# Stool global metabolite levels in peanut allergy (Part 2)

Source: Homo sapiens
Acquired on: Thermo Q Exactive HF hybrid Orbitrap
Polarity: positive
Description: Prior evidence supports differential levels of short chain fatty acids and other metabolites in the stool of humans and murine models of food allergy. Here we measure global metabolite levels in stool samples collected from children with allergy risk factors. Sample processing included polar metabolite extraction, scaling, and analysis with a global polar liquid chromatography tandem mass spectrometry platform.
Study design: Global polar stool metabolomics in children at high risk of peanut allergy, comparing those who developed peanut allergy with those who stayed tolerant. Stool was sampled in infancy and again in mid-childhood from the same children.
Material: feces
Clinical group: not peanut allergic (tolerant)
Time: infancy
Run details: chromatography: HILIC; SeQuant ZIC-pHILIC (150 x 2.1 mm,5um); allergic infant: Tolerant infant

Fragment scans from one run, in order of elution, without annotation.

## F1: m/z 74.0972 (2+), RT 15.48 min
74.097: 100 | 56.050: 5 | 82.405: 1 | 86.192: 1 | 86.092: 1 | 78.863: 1 | 78.857: 1 | 57.035: 1
64.410: 1 | 78.802: 1 | 78.829: 1 | 72.525: 1 | 94.600: 1 | 66.749: 1 | 78.775: 1 | 82.283: 1
82.311: 1

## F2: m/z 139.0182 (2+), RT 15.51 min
56.966: 100 | 76.234: 35 | 73.092: 30 | 79.560: 29 | 79.583: 28 | 87.005: 28 | 95.443: 26 | 132.351: 26
70.159: 26 | 79.429: 24 | 154.384: 24 | 107.873: 23 | 79.589: 23 | 100.186: 23 | 82.994: 22 | 96.216: 22
95.263: 22 | 70.135: 22

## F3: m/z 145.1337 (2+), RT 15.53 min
86.097: 100 | 145.134: 79 | 128.107: 76 | 69.071: 10 | 121.967: 10 | 72.045: 10 | 107.875: 4 | 60.045: 4
154.230: 3 | 58.931: 3 | 75.904: 3

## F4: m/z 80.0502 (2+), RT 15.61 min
80.050: 100 | 53.039: 2

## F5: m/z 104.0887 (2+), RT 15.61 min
60.082: 100 | 58.066: 11 | 59.074: 4

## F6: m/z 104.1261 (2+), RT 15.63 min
60.082: 100 | 58.066: 11 | 59.074: 4

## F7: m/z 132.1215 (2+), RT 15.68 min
115.095: 100 | 73.085: 38 | 86.097: 26 | 132.122: 19 | 72.082: 17 | 114.092: 8 | 72.045: 7 | 79.595: 5
73.049: 4 | 86.357: 3

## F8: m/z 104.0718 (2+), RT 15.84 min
60.082: 100 | 58.066: 11 | 59.074: 3

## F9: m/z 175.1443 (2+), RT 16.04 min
84.081: 100 | 175.144: 98 | 130.086: 72 | 130.123: 12 | 67.055: 7 | 56.050: 5

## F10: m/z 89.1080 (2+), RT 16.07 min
72.082: 100 | 72.045: 5

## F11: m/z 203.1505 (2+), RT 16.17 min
203.151: 100 | 70.066: 51 | 172.108: 26 | 116.071: 23 | 71.061: 19 | 133.097: 14 | 88.088: 12 | 158.129: 9
115.087: 7 | 72.082: 2

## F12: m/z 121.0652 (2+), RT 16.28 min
121.065: 100 | 103.055: 37 | 93.071: 31 | 91.055: 27 | 95.050: 18 | 105.045: 12 | 77.039: 7 | 53.039: 6
78.648: 1 | 131.585: 1 | 77.939: 1 | 78.759: 1 | 77.759: 1

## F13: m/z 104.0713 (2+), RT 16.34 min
60.082: 100 | 58.066: 13 | 87.045: 10 | 59.074: 4 | 69.034: 3

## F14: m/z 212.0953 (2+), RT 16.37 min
212.095: 100 | 58.066: 6 | 72.082: 4 | 123.011: 3 | 90.092: 3 | 88.076: 2 | 59.050: 1 | 168.069: 1

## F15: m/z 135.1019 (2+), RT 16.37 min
73.066: 100 | 78.740: 40 | 75.449: 38 | 77.940: 37 | 78.824: 36 | 78.869: 31 | 78.708: 29 | 78.754: 28
72.396: 28 | 99.154: 27 | 86.088: 27 | 70.102: 26 | 78.735: 26 | 107.873: 26 | 75.543: 25 | 153.524: 25
138.561: 24 | 54.125: 24

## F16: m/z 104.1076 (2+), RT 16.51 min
104.108: 100 | 60.082: 21 | 87.045: 4 | 58.066: 3 | 86.061: 1 | 69.034: 1 | 59.074: 1

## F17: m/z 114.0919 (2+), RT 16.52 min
114.092: 100 | 69.071: 6 | 79.055: 6 | 83.086: 5 | 96.081: 5 | 55.055: 2 | 97.066: 2 | 72.081: 2
68.051: 2 | 78.912: 1 | 72.624: 1 | 86.389: 1 | 75.755: 1 | 66.887: 1 | 72.629: 1 | 72.045: 1
75.709: 1 | 107.863: 1

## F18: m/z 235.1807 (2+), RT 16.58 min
86.097: 100 | 235.181: 46 | 58.066: 6

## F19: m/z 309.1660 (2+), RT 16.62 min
309.166: 100 | 84.081: 74 | 225.124: 54 | 273.145: 33 | 291.155: 29 | 128.071: 26 | 130.086: 12 | 82.066: 6
81.034: 6 | 255.135: 5 | 147.113: 5 | 56.050: 5 | 300.317: 3 | 110.061: 3 | 225.100: 2

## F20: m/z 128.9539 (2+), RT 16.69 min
128.954: 100 | 62.983: 21 | 82.999: 3 | 76.085: 3 | 76.029: 2 | 107.872: 2 | 72.929: 2 | 79.423: 2
86.357: 2 | 58.931: 2 | 86.816: 2 | 95.207: 2 | 72.933: 2 | 86.809: 2 | 72.890: 2 | 86.862: 2
79.352: 2 | 79.475: 2

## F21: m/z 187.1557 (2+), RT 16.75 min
187.156: 100 | 170.129: 29 | 128.107: 29 | 72.082: 12 | 127.123: 12 | 154.294: 3 | 76.105: 3 | 79.455: 3
115.087: 3 | 145.134: 2 | 82.939: 2 | 83.026: 2 | 76.132: 2 | 114.104: 2 | 72.998: 2 | 184.919: 2
72.992: 2 | 75.909: 2

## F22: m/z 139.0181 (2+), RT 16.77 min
122.069: 100 | 104.058: 12 | 56.966: 11 | 94.074: 5 | 92.058: 5 | 79.208: 5 | 64.411: 4 | 79.120: 4
77.934: 4 | 79.177: 4 | 72.666: 4 | 77.940: 3 | 100.209: 3 | 96.053: 3 | 86.473: 3 | 79.137: 3
75.792: 3

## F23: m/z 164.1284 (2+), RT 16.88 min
164.128: 100 | 58.066: 10 | 100.025: 9 | 120.102: 7 | 102.092: 7 | 88.076: 5 | 118.035: 3 | 82.015: 1
77.943: 1 | 154.281: 1 | 79.320: 1 | 75.973: 1 | 79.310: 1 | 132.271: 1 | 154.298: 1 | 96.225: 1
58.935: 1 | 79.343: 1

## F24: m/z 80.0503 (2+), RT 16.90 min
80.050: 100 | 53.040: 1

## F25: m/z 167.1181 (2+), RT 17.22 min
72.082: 100

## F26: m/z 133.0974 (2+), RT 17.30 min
70.066: 100 | 116.071: 42 | 115.087: 4 | 76.082: 3

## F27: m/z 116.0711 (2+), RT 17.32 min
70.066: 100 | 116.071: 30

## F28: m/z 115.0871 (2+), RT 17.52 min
70.066: 100 | 115.087: 25 | 97.077: 6

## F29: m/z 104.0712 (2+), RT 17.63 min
87.045: 100 | 60.082: 53 | 69.034: 35 | 58.066: 28 | 86.061: 26 | 69.071: 18 | 104.071: 9 | 72.438: 5
69.489: 5 | 86.356: 5 | 72.476: 5 | 75.632: 5 | 72.616: 5 | 79.046: 5 | 58.932: 5 | 72.594: 5
86.299: 5 | 54.121: 4

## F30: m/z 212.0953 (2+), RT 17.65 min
212.095: 100 | 58.066: 5 | 72.082: 4 | 123.011: 3 | 90.092: 3 | 88.076: 1 | 168.070: 1 | 59.050: 1
